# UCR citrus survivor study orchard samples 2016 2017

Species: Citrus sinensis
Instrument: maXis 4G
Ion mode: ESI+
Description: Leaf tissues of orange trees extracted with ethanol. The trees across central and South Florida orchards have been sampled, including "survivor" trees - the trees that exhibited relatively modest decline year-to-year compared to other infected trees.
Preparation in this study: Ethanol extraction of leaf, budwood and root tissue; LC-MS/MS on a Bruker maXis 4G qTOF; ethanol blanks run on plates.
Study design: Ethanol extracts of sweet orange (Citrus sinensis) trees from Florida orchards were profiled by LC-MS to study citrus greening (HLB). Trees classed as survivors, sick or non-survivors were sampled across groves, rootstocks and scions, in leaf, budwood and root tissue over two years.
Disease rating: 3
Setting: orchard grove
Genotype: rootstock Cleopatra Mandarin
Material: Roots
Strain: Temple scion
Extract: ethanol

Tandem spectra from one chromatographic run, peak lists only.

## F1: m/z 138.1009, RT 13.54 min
111.069	10
115.964	10
116.969	9
119.018	16
120.080	11
126.962	10
138.098	100

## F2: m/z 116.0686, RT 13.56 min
76.940	7
92.945	16
110.961	9
116.069	100

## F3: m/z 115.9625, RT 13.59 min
74.936	67
115.960	100

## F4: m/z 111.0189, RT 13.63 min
79.996	7
83.070	12
84.041	9
88.003	69
89.001	31
97.008	91
98.004	13
100.059	10
104.019	9
106.016	100
107.009	12
109.019	14
111.022	14

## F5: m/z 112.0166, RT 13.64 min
85.083	5
87.884	4
88.002	74
89.001	17
97.009	100
97.051	9
98.005	45
99.006	13
99.995	7
100.015	16
106.014	64
107.015	32
109.019	14
112.019	12

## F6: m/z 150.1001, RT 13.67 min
80.945	39
111.068	15
122.051	11
134.071	11
135.063	9
150.099	100

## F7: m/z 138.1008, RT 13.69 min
80.946	5
96.054	5
98.057	8
99.055	11
111.088	6
115.964	5
120.031	9
121.074	11
122.080	10
126.968	8
138.099	100

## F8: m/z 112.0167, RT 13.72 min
83.060	8
88.004	55
89.006	20
94.028	9
96.854	8
97.009	100
98.007	36
100.015	17
101.988	9
105.979	8
106.013	60
107.011	45
108.017	9
112.016	17

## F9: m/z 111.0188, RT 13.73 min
88.003	55
97.009	100
98.003	18
99.983	2
100.012	6
104.875	7
106.013	63
109.017	13
111.020	17

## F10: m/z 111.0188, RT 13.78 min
97.008	100
98.008	7
100.012	25
102.958	9
106.013	94
107.013	9
111.017	25

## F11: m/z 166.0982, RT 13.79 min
80.944	10
83.059	36
109.074	9
122.070	11
123.094	9
124.085	77
125.079	38
126.104	6
138.100	11
139.078	16
139.981	7
148.089	18
149.096	9
166.099	100

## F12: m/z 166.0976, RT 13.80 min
83.059	15
107.088	9
115.960	7
123.013	11
124.049	8
124.088	35
132.067	10
133.971	7
137.091	10
141.979	7
146.092	8
149.109	8
150.093	8
166.095	100

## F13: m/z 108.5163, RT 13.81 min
90.490	100
98.006	62
98.512	88
99.507	69
99.565	100

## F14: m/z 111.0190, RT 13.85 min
88.002	9
88.989	9
89.002	16
97.008	97
98.007	23
100.015	7
101.009	24
106.014	100
107.012	34
109.015	17
111.019	41

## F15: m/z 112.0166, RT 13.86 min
84.994	10
85.073	7
88.005	75
89.001	22
97.009	100
98.008	26
99.006	9
100.013	13
102.009	10
106.013	61
107.014	8
109.017	29
112.018	13

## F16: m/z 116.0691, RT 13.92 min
74.933	4
95.942	5
116.068	100

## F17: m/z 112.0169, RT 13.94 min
86.062	12
88.004	33
89.000	10
90.008	15
96.901	13
97.009	100
98.004	11
100.013	25
100.994	10
101.012	10
106.014	63
107.011	20
109.024	18
110.013	10

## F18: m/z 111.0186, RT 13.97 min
79.998	11
83.059	10
86.987	14
88.005	36
97.009	62
97.112	7
98.007	22
100.013	36
101.009	14
106.013	100
108.009	12
109.016	38
111.018	14

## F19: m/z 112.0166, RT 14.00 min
83.063	8
88.004	34
89.001	18
97.008	100
98.006	20
99.009	6
99.991	5
100.019	9
102.952	5
106.012	48
108.009	6
109.017	15
110.009	5

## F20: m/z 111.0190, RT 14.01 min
88.000	53
89.000	14
97.007	100
98.002	31
106.012	66
109.019	32

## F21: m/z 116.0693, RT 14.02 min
92.946	5
116.069	100

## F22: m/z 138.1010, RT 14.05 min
80.048	6
80.948	13
96.054	5
110.071	7
116.969	8
133.970	6
138.101	100

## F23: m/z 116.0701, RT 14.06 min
74.935	18
116.070	100

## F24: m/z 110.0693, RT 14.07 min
88.008	6
97.008	36
106.014	3
107.011	5
110.070	100

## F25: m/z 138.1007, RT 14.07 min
80.944	9
110.071	8
116.970	8
122.031	15
122.093	5
123.074	7
133.971	8
138.101	100

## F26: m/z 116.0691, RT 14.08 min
74.936	16
116.068	100

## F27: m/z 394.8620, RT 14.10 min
90.976	36
158.961	30
176.970	12
198.024	12
223.879	9
226.951	100
229.055	15
229.116	10
243.940	11
326.998	10
328.938	11
337.097	16
354.099	10
393.302	16

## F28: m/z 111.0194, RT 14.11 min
78.998	11
88.005	16
89.002	18
97.009	100
98.005	19
100.007	10
101.010	14
106.013	58
106.091	7
107.011	9
109.017	21
111.018	41

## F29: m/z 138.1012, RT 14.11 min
80.945	7
118.958	5
120.966	7
122.073	10
133.975	5
138.100	100

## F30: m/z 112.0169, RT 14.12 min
75.943	5
86.057	3
88.005	12
89.002	13
97.008	100
98.008	9
100.013	14
101.009	5
106.012	37
107.012	38
108.014	4
109.013	6
110.016	6
112.016	7

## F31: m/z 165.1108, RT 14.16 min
82.062	5
118.968	10
124.085	31
125.091	5
147.093	5
148.087	23
149.090	9
165.113	100

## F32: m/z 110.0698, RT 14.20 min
88.004	15
97.008	20
98.006	6
100.014	5
106.013	19
107.013	7
110.070	100

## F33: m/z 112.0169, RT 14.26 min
82.055	10
86.044	9
88.002	11
94.859	7
97.008	100
98.008	27
100.015	21
106.012	69
109.018	38
110.010	14
112.017	26

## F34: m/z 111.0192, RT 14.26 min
88.003	61
97.011	78
98.007	43
100.006	17
106.013	100
109.015	19

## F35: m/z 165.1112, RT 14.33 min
104.949	5
121.085	7
122.991	10
123.089	7
124.084	36
125.069	14
126.062	5
137.083	8
147.086	6
148.083	17
149.130	6
150.065	7
165.110	100

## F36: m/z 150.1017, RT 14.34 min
80.945	32
90.976	10
109.077	5
134.065	9
150.099	100

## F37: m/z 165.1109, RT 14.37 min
80.941	7
96.959	7
107.057	9
119.977	30
122.093	14
124.086	45
125.075	10
126.087	8
138.055	10
138.109	10
147.086	8
149.087	19
151.105	12
165.108	100

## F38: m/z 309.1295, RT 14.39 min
83.051	11
134.069	11
141.010	11
150.972	8
158.960	12
162.904	9
175.007	10
181.902	9
240.899	8
248.115	9
249.046	11
250.111	11
268.298	8
309.127	100

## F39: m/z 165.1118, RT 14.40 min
80.946	7
83.060	5
84.058	4
118.966	4
119.971	11
123.065	4
123.086	11
124.086	29
125.036	4
126.109	4
132.077	4
148.081	9
163.141	6
165.110	100

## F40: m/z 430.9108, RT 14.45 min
90.979	21
132.986	12
147.010	6
158.963	23
190.902	10
216.145	6
226.951	100
228.968	6
259.104	6
294.936	8
357.064	6
361.002	10
388.850	7
429.126	6

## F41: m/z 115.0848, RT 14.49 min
94.941	9
115.085	100

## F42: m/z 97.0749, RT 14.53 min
96.057	16
97.037	5
97.074	100

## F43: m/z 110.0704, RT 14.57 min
79.005	4
88.005	2
97.008	6
98.009	3
100.012	3
106.014	8
110.070	100

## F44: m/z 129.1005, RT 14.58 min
85.039	26
85.072	9
87.092	10
120.961	6
129.100	100

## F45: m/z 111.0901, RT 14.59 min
88.003	3
88.997	1
96.962	1
97.008	9
98.005	3
106.014	4
107.014	1
109.018	2
111.091	100

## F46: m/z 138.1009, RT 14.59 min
94.064	2
96.078	5
111.095	3
119.954	2
122.068	3
138.101	100

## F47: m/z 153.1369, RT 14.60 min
94.075	3
96.074	7
107.063	8
111.090	4
112.075	5
113.103	6
124.085	7
125.079	4
125.102	6
135.090	6
153.136	100

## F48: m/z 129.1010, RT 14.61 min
84.082	12
87.089	29
116.973	7
118.965	9
129.100	100

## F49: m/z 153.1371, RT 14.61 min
92.104	11
95.063	9
109.068	12
110.069	6
111.087	5
113.103	5
122.069	6
135.081	6
136.094	11
153.135	100

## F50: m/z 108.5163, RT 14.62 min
82.012	36
96.013	51
97.007	100
98.013	34
107.012	46

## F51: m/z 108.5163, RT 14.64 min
97.013	22
97.996	13
98.012	100
106.014	81

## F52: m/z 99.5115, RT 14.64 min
74.936	4
88.004	41
89.003	3
92.948	5
97.009	100
98.007	22

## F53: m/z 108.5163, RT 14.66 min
77.998	5
87.003	30
88.003	7
88.022	4
89.008	7
96.008	41
96.980	4
97.011	4
98.013	100
98.118	4
99.013	8
100.015	6
104.034	4
106.014	18

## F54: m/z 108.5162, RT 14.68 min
86.004	8
87.003	95
91.002	7
95.010	7
95.030	12
96.008	100
97.011	12
98.012	69
98.954	8
99.012	14
100.026	14
101.007	9
105.014	17
106.014	17

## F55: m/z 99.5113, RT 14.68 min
74.938	7
78.997	3
79.017	4
87.003	26
88.003	31
89.002	3
90.007	3
90.948	2
92.948	5
96.008	25
97.008	100
98.006	15

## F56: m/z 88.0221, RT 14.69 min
86.979	4
87.003	100
87.948	6
88.006	6

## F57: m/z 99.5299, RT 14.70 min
74.936	4
79.001	4
79.017	7
85.955	4
86.870	4
87.003	60
88.005	27
88.022	33
90.906	4
90.948	9
96.009	56
97.009	100
97.028	17
97.100	5

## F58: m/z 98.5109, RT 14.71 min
76.999	5
77.999	9
79.000	4
86.004	8
86.955	5
87.003	99
88.001	8
90.948	5
96.009	100
97.010	10

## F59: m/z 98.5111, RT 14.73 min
77.998	5
86.005	5
86.023	3
86.962	2
87.003	100
87.086	4
87.111	3
88.004	2
90.947	6
95.010	5
96.008	91
96.128	2
97.007	3

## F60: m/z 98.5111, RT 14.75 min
77.998	3
86.006	6
87.004	93
88.003	4
90.949	8
95.010	9
96.008	100
97.006	5

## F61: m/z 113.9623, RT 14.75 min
84.959	1
89.951	2
90.000	1
90.946	37
98.932	1
99.003	2
99.024	1
99.124	1
100.942	7
108.007	1
108.956	9
109.011	1
111.969	1
113.962	100

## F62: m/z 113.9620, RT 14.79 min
90.001	2
90.916	1
90.946	30
90.999	1
99.005	1
100.927	1
100.942	7
100.999	1
101.941	1
108.002	2
108.936	2
108.957	3
110.017	1
113.962	100

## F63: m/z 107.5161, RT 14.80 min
77.001	18
86.005	100
87.003	27
93.019	15
95.009	45
96.008	26
98.012	9

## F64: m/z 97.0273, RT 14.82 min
86.963	3
87.003	100
87.094	2
87.113	5
90.944	6
95.010	18
97.027	4

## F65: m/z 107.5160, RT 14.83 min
76.999	20
86.005	100
88.949	13
93.019	24
95.014	60
97.007	24
98.014	22
104.013	9
104.036	24

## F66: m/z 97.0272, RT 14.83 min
77.998	9
85.940	6
86.002	9
87.003	100
90.947	5
94.011	11
95.011	19

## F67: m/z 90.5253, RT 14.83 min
77.999	7
79.017	11
87.003	100
87.026	2
87.067	2
88.003	4
88.022	25

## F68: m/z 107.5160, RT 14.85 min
86.006	69
86.064	70
87.003	50
95.011	100
96.007	70
105.011	57

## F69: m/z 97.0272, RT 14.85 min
77.998	8
86.007	11
87.003	100
88.002	8
95.012	48

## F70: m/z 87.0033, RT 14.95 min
81.936	12
87.004	100

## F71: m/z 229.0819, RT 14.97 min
74.952	5
114.972	7
118.944	9
131.972	5
142.971	6
157.065	10
163.939	48
169.067	5
175.034	7
181.949	33
186.956	31
187.040	13
204.969	13
229.085	100

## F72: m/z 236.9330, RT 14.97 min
156.986	12
166.907	9
168.923	21
169.933	21
172.983	9
176.929	11
186.926	20
195.919	14
201.923	16
213.920	100
219.954	12
231.930	30
234.957	10
236.930	10

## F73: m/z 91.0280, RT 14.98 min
76.933	6
79.017	9
87.002	100
88.022	52

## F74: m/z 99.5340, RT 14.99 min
74.937	4
77.999	3
86.006	5
87.003	100
88.005	3
88.023	3
90.003	3
90.946	7
95.011	5
96.009	53
97.008	4

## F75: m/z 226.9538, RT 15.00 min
113.963	14
114.971	23
117.978	13
128.942	15
142.966	18
145.926	18
159.964	14
163.937	50
174.982	28
181.948	100
184.967	36
186.960	16
202.990	15
204.968	42

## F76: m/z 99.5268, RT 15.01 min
77.998	3
86.007	15
87.004	100
88.002	4
88.022	3
89.006	4
90.948	10
95.009	6
96.008	52
97.009	7

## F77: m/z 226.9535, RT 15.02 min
84.962	14
90.948	33
118.940	49
128.950	37
142.961	17
143.962	15
163.939	87
166.961	19
170.061	15
174.987	43
181.949	100
184.968	31
186.952	83
204.968	39
